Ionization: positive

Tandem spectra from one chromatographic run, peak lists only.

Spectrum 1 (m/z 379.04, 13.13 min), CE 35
• 309.96 -- 3408
• 310.92 -- 10000

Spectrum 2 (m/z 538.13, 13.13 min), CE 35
• 231.14 -- 779
• 306.07 -- 1231
• 317.12 -- 745
• 333.97 -- 10000
• 409.10 -- 6113
• 520.08 -- 1249

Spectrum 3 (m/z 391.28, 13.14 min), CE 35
• 149.11 -- 10000
• 166.99 -- 1398
• 199.33 -- 427
• 260.14 -- 596
• 278.84 -- 2350
• 284.89 -- 424
• 300.86 -- 886
• 326.35 -- 468
• 343.91 -- 856
• 353.94 -- 463
• 368.73 -- 478
• 373.22 -- 1030
• 381.92 -- 747
• 382.91 -- 1920

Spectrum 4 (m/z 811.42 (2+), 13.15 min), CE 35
• 666.21 -- 1180
• 680.15 -- 5488
• 680.91 -- 1678
• 722.84 -- 2124
• 736.70 -- 10000
• 737.40 -- 4309
• 788.49 -- 2512
• 793.61 -- 1161
• 1065.49 -- 456
• 1066.52 -- 691
• 1164.64 -- 1125
• 1165.57 -- 1528
• 1166.60 -- 454
• 1222.57 -- 1058

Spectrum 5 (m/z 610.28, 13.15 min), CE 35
• 195.15 -- 1788
• 196.15 -- 790
• 236.16 -- 797
• 365.14 -- 894
• 366.17 -- 1354
• 369.22 -- 751
• 397.20 -- 6362
• 398.20 -- 9438
• 436.13 -- 829
• 437.23 -- 1267
• 448.20 -- 7183
• 449.32 -- 10000
• 577.15 -- 852
• 578.30 -- 3242

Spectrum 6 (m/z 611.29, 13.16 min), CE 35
• 195.14 -- 1727
• 196.14 -- 1170
• 236.21 -- 829
• 367.28 -- 986
• 368.34 -- 819
• 370.25 -- 961
• 397.23 -- 3586
• 398.24 -- 7715
• 399.29 -- 8555
• 438.30 -- 942
• 448.25 -- 2157
• 449.24 -- 6934
• 450.27 -- 10000
• 579.31 -- 4365

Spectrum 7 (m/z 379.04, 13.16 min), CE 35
• 309.98 -- 2979
• 310.93 -- 10000

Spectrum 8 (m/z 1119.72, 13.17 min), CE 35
• 943.11 -- 2441
• 1013.31 -- 10000
• 1013.92 -- 8994
• 1066.50 -- 9033

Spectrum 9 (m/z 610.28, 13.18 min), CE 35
• 195.21 -- 1571
• 236.31 -- 734
• 237.30 -- 528
• 365.19 -- 898
• 366.20 -- 1238
• 368.18 -- 676
• 369.19 -- 1040
• 397.18 -- 4785
• 398.26 -- 9092
• 436.14 -- 816
• 437.16 -- 924
• 448.18 -- 5898
• 449.24 -- 10000
• 578.22 -- 3633

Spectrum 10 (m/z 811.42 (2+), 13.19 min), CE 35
• 666.24 -- 2108
• 680.19 -- 5054
• 681.05 -- 1202
• 722.82 -- 1345
• 736.72 -- 10000
• 737.46 -- 2656
• 788.47 -- 1835
• 793.15 -- 519
• 793.97 -- 1219
• 1066.47 -- 734
• 1164.55 -- 888
• 1165.52 -- 1553
• 1166.59 -- 517
• 1222.55 -- 745

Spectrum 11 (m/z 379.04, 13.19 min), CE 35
• 309.99 -- 3140
• 310.98 -- 10000

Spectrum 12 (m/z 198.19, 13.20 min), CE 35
• 69.32 -- 3232
• 81.28 -- 4351
• 83.27 -- 8286
• 93.25 -- 5557
• 95.23 -- 3962
• 97.22 -- 10000
• 100.22 -- 3787
• 107.28 -- 4973
• 111.28 -- 2744
• 114.31 -- 3093
• 121.32 -- 5605
• 128.35 -- 3552
• 163.34 -- 2493
• 180.26 -- 6528

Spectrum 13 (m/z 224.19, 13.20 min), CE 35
• 122.25 -- 719
• 162.01 -- 1141
• 165.14 -- 2852
• 178.16 -- 10000
• 179.47 -- 1721
• 183.02 -- 4814
• 196.20 -- 2642
• 202.95 -- 629
• 206.33 -- 2454
• 207.23 -- 7124
• 208.36 -- 661
• 214.63 -- 613
• 215.81 -- 2416
• 217.63 -- 872

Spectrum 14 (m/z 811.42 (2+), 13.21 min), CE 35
• 666.22 -- 1249
• 680.19 -- 5952
• 680.94 -- 1959
• 722.79 -- 1217
• 727.99 -- 768
• 736.77 -- 10000
• 737.54 -- 2905
• 788.52 -- 1851
• 793.64 -- 1039
• 1066.49 -- 671
• 1164.55 -- 947
• 1165.54 -- 1813
• 1166.56 -- 682
• 1222.57 -- 901

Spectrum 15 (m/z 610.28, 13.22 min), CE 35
• 195.12 -- 1641
• 236.29 -- 974
• 365.18 -- 833
• 366.24 -- 1333
• 368.20 -- 705
• 369.26 -- 837
• 397.19 -- 6768
• 398.21 -- 10000
• 436.18 -- 702
• 437.06 -- 1143
• 448.18 -- 7817
• 449.18 -- 9922
• 577.39 -- 944
• 578.30 -- 3643

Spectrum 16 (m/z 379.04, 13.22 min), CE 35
• 310.00 -- 3083
• 310.96 -- 10000

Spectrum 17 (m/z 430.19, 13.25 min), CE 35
• 173.27 -- 2084
• 215.13 -- 8159
• 232.55 -- 8325
• 233.22 -- 5762
• 249.92 -- 3247
• 250.79 -- 10000
• 280.50 -- 4333
• 295.08 -- 2152
• 393.13 -- 2178
• 394.06 -- 4897
• 394.82 -- 7310
• 411.61 -- 2959
• 412.46 -- 9849
• 420.68 -- 8340

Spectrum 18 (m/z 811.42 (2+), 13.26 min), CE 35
• 666.20 -- 1136
• 680.22 -- 4609
• 680.99 -- 1115
• 722.88 -- 1659
• 728.01 -- 487
• 736.92 -- 10000
• 737.89 -- 429
• 788.32 -- 1245
• 789.08 -- 710
• 793.64 -- 715
• 1066.51 -- 737
• 1164.64 -- 754
• 1165.59 -- 1403
• 1222.45 -- 671

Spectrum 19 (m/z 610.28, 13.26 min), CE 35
• 195.12 -- 1221
• 196.21 -- 632
• 236.25 -- 806
• 365.26 -- 754
• 366.30 -- 1118
• 368.13 -- 670
• 369.19 -- 1006
• 397.26 -- 4553
• 398.30 -- 8379
• 436.19 -- 784
• 437.07 -- 1088
• 448.23 -- 4204
• 449.20 -- 10000
• 578.37 -- 3071

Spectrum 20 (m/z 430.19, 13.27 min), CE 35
• 173.27 -- 1283
• 215.05 -- 8257
• 232.82 -- 10000
• 249.89 -- 2201
• 250.71 -- 8398
• 280.68 -- 4324
• 295.04 -- 1370
• 365.30 -- 1763
• 393.15 -- 1860
• 394.18 -- 5420
• 394.87 -- 3804
• 412.16 -- 4275
• 412.76 -- 2610
• 420.84 -- 6978

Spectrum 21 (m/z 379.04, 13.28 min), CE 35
• 309.99 -- 3188
• 310.94 -- 10000

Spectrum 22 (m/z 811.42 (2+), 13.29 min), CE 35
• 666.42 -- 2090
• 680.24 -- 6465
• 681.01 -- 1802
• 722.85 -- 1570
• 736.77 -- 10000
• 737.54 -- 3269
• 788.43 -- 2350
• 793.61 -- 1029
• 1065.52 -- 537
• 1066.51 -- 922
• 1164.58 -- 947
• 1165.55 -- 1951
• 1166.63 -- 543
• 1222.53 -- 801

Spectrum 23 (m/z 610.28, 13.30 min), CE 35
• 195.15 -- 1351
• 236.18 -- 740
• 365.20 -- 956
• 366.32 -- 1016
• 368.22 -- 750
• 369.16 -- 834
• 397.18 -- 6372
• 398.19 -- 10000
• 436.14 -- 773
• 437.28 -- 1066
• 448.18 -- 6763
• 449.18 -- 9512
• 577.44 -- 835
• 578.30 -- 3093

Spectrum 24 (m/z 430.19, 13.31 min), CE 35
• 215.09 -- 6958
• 232.86 -- 10000
• 250.17 -- 7432
• 250.99 -- 3958
• 252.17 -- 2118
• 258.60 -- 1624
• 280.33 -- 2043
• 294.35 -- 1702
• 365.23 -- 2917
• 393.80 -- 2891
• 394.54 -- 9204
• 412.00 -- 7114
• 412.77 -- 3401
• 420.79 -- 8818

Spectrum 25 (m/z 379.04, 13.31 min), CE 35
• 310.14 -- 4023
• 311.09 -- 10000

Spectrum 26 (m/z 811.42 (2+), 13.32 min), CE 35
• 666.54 -- 1487
• 680.17 -- 4968
• 680.95 -- 1490
• 722.80 -- 1399
• 727.87 -- 963
• 736.75 -- 10000
• 737.49 -- 3086
• 788.49 -- 2378
• 793.67 -- 1276
• 1066.49 -- 714
• 1164.51 -- 875
• 1165.54 -- 1901
• 1166.60 -- 665
• 1222.52 -- 680

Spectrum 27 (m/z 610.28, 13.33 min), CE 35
• 195.13 -- 1512
• 236.16 -- 696
• 365.30 -- 869
• 366.25 -- 1260
• 368.25 -- 676
• 369.30 -- 856
• 397.21 -- 5293
• 398.20 -- 9512
• 436.19 -- 721
• 437.25 -- 1028
• 448.25 -- 4905
• 449.21 -- 10000
• 577.73 -- 1115
• 578.36 -- 2600

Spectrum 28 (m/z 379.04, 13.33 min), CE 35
• 309.99 -- 3396
• 310.96 -- 10000

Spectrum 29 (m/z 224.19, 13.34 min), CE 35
• 121.50 -- 433
• 152.18 -- 489
• 165.09 -- 1223
• 178.20 -- 3608
• 183.02 -- 7671
• 194.26 -- 369
• 196.21 -- 2494
• 196.86 -- 499
• 200.92 -- 715
• 202.65 -- 435
• 203.95 -- 508
• 206.24 -- 3040
• 207.25 -- 10000
• 215.33 -- 1152

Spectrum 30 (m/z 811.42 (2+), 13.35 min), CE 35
• 666.23 -- 1334
• 679.76 -- 979
• 680.41 -- 5181
• 722.72 -- 1373
• 723.57 -- 557
• 728.10 -- 757
• 736.76 -- 10000
• 737.46 -- 3010
• 788.46 -- 2260
• 793.56 -- 924
• 1066.43 -- 643
• 1164.54 -- 817
• 1165.52 -- 1652
• 1222.51 -- 815

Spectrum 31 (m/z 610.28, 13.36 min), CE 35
• 195.13 -- 1238
• 196.14 -- 591
• 236.23 -- 811
• 365.31 -- 667
• 366.37 -- 1016
• 368.17 -- 714
• 369.20 -- 1057
• 397.22 -- 4167
• 398.21 -- 9146
• 436.43 -- 778
• 437.22 -- 663
• 448.18 -- 4285
• 449.21 -- 10000
• 578.21 -- 3347

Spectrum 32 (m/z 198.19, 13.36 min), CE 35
• 69.35 -- 5249
• 72.38 -- 2661
• 81.24 -- 5312
• 83.13 -- 10000
• 93.15 -- 5312
• 95.22 -- 5195
• 97.31 -- 8276
• 100.36 -- 4277
• 107.25 -- 6133
• 111.31 -- 4011
• 114.14 -- 3813
• 121.26 -- 6226
• 128.37 -- 2881
• 180.14 -- 5430

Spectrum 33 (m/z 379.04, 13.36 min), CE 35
• 310.00 -- 3286
• 310.96 -- 10000

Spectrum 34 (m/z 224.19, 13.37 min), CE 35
• 121.20 -- 474
• 154.20 -- 376
• 165.23 -- 655
• 178.16 -- 2402
• 182.93 -- 3162
• 188.88 -- 354
• 193.35 -- 493
• 196.04 -- 2057
• 200.72 -- 497
• 203.72 -- 427
• 206.03 -- 1348
• 207.17 -- 10000
• 208.26 -- 407
• 214.85 -- 635

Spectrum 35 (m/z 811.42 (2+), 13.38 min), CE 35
• 666.24 -- 1515
• 680.20 -- 5649
• 680.96 -- 1415
• 723.02 -- 1416
• 728.08 -- 852
• 736.76 -- 10000
• 737.47 -- 2852
• 788.50 -- 2308
• 793.50 -- 1075
• 1066.55 -- 734
• 1164.52 -- 808
• 1165.52 -- 1876
• 1166.55 -- 880
• 1222.60 -- 1009

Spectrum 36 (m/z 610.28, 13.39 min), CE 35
• 195.15 -- 1238
• 196.10 -- 458
• 236.22 -- 595
• 365.17 -- 583
• 366.18 -- 1219
• 368.25 -- 520
• 369.26 -- 834
• 397.21 -- 4211
• 398.24 -- 10000
• 436.23 -- 715
• 437.22 -- 1068
• 448.16 -- 4575
• 449.19 -- 8867
• 578.22 -- 3469

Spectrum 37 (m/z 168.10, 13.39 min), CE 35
• 151.18 -- 10000

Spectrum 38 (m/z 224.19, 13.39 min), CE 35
• 120.97 -- 329
• 122.20 -- 462
• 161.76 -- 632
• 165.15 -- 1511
• 167.14 -- 444
• 178.08 -- 3950
• 180.12 -- 565
• 183.03 -- 4419
• 194.12 -- 348
• 196.26 -- 2319
• 206.05 -- 1899
• 207.18 -- 10000
• 208.20 -- 556
• 215.72 -- 796

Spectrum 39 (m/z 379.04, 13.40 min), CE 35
• 309.98 -- 3330
• 310.93 -- 10000

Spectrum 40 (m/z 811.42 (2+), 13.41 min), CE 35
• 666.38 -- 1356
• 680.19 -- 5166
• 680.96 -- 1333
• 722.94 -- 1247
• 736.72 -- 10000
• 737.47 -- 2869
• 788.50 -- 2089
• 794.12 -- 629
• 1065.43 -- 573
• 1066.48 -- 696
• 1164.51 -- 875
• 1165.49 -- 1543
• 1166.47 -- 595
• 1222.60 -- 746

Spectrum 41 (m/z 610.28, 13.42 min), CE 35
• 195.17 -- 1509
• 196.15 -- 546
• 236.28 -- 648
• 365.22 -- 582
• 366.34 -- 1180
• 368.38 -- 874
• 369.24 -- 894
• 397.23 -- 5015
• 398.21 -- 10000
• 436.22 -- 588
• 437.13 -- 1035
• 448.21 -- 4751
• 449.17 -- 9536
• 578.27 -- 3208

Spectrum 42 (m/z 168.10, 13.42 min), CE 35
• 151.18 -- 10000

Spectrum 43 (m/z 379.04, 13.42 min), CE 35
• 310.00 -- 3267
• 310.98 -- 10000

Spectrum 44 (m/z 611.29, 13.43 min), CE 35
• 195.15 -- 1020
• 196.25 -- 911
• 366.30 -- 1003
• 367.16 -- 958
• 369.16 -- 1019
• 397.26 -- 4343
• 398.21 -- 6572
• 399.27 -- 7676
• 437.20 -- 911
• 438.29 -- 1190
• 448.26 -- 1938
• 449.22 -- 6504
• 450.18 -- 10000
• 579.30 -- 4082

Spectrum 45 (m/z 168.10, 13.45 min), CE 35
• 151.19 -- 10000

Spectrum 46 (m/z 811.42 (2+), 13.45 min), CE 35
• 666.46 -- 1548
• 680.20 -- 5088
• 680.96 -- 2209
• 722.74 -- 1813
• 723.39 -- 637
• 728.34 -- 681
• 736.74 -- 10000
• 737.42 -- 4360
• 788.50 -- 2456
• 793.57 -- 1157
• 1066.50 -- 808
• 1164.43 -- 830
• 1165.51 -- 2448
• 1222.65 -- 767

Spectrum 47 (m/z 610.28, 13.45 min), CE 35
• 195.13 -- 1543
• 196.19 -- 739
• 236.09 -- 610
• 365.22 -- 916
• 366.27 -- 1160
• 368.24 -- 552
• 369.18 -- 817
• 397.21 -- 5435
• 398.21 -- 9751
• 436.21 -- 938
• 437.25 -- 1126
• 448.26 -- 6074
• 449.23 -- 10000
• 578.22 -- 2683

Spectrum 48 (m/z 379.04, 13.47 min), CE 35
• 310.05 -- 4138
• 310.94 -- 10000

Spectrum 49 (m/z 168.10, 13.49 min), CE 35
• 151.17 -- 10000

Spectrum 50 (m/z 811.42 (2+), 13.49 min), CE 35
• 666.09 -- 910
• 666.97 -- 801
• 680.21 -- 3965
• 680.99 -- 899
• 722.94 -- 1537
• 728.06 -- 643
• 736.89 -- 10000
• 737.88 -- 468
• 788.49 -- 1616
• 793.67 -- 535
• 1066.47 -- 697
• 1164.51 -- 481
• 1165.53 -- 976
• 1222.54 -- 620

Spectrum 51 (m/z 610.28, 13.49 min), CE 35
• 195.16 -- 1508
• 196.20 -- 636
• 236.22 -- 663
• 365.32 -- 892
• 366.25 -- 1033
• 368.15 -- 676
• 369.09 -- 786
• 397.23 -- 5293
• 398.18 -- 10000
• 436.23 -- 971
• 437.16 -- 909
• 448.21 -- 6172
• 449.25 -- 8911
• 578.25 -- 3755

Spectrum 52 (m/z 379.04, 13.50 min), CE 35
• 310.00 -- 3145
• 310.97 -- 10000

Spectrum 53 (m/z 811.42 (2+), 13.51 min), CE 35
• 666.25 -- 1731
• 680.13 -- 5049
• 680.91 -- 1632
• 722.80 -- 1730
• 728.09 -- 645
• 736.75 -- 10000
• 737.46 -- 2737
• 788.49 -- 1986
• 793.57 -- 1139
• 1066.42 -- 814
• 1164.51 -- 890
• 1165.47 -- 1796
• 1166.51 -- 714
• 1222.54 -- 777

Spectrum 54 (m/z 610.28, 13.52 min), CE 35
• 195.15 -- 1848
• 236.17 -- 633
• 365.13 -- 814
• 366.21 -- 1464
• 368.07 -- 872
• 369.29 -- 1188
• 397.19 -- 5933
• 398.30 -- 9756
• 436.18 -- 838
• 437.21 -- 1047
• 448.19 -- 6948
• 449.19 -- 10000
• 577.24 -- 653
• 578.26 -- 4058

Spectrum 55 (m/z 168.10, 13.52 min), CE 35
• 151.17 -- 10000

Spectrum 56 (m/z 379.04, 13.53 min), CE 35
• 310.13 -- 3740
• 311.02 -- 10000

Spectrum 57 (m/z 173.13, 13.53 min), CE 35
• 127.21 -- 260
• 132.22 -- 333
• 150.13 -- 10000
• 155.14 -- 369
• 156.25 -- 264
• 164.39 -- 504

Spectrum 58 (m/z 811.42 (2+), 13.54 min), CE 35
• 666.17 -- 1388
• 680.20 -- 5796
• 680.95 -- 1427
• 722.95 -- 1770
• 727.71 -- 645
• 736.72 -- 10000
• 737.39 -- 3516
• 788.46 -- 2622
• 793.71 -- 1173
• 1066.45 -- 679
• 1164.61 -- 1212
• 1165.56 -- 1930
• 1166.52 -- 794
• 1222.58 -- 971

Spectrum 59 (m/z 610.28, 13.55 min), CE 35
• 195.12 -- 1285
• 196.20 -- 511
• 236.23 -- 568
• 365.22 -- 605
• 366.21 -- 1129
• 369.21 -- 829
• 397.19 -- 4468
• 398.21 -- 9775
• 436.17 -- 676
• 437.18 -- 1136
• 448.18 -- 5195
• 449.21 -- 10000
• 577.43 -- 574
• 578.26 -- 3247

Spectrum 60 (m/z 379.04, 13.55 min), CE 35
• 310.01 -- 2971
• 310.94 -- 10000
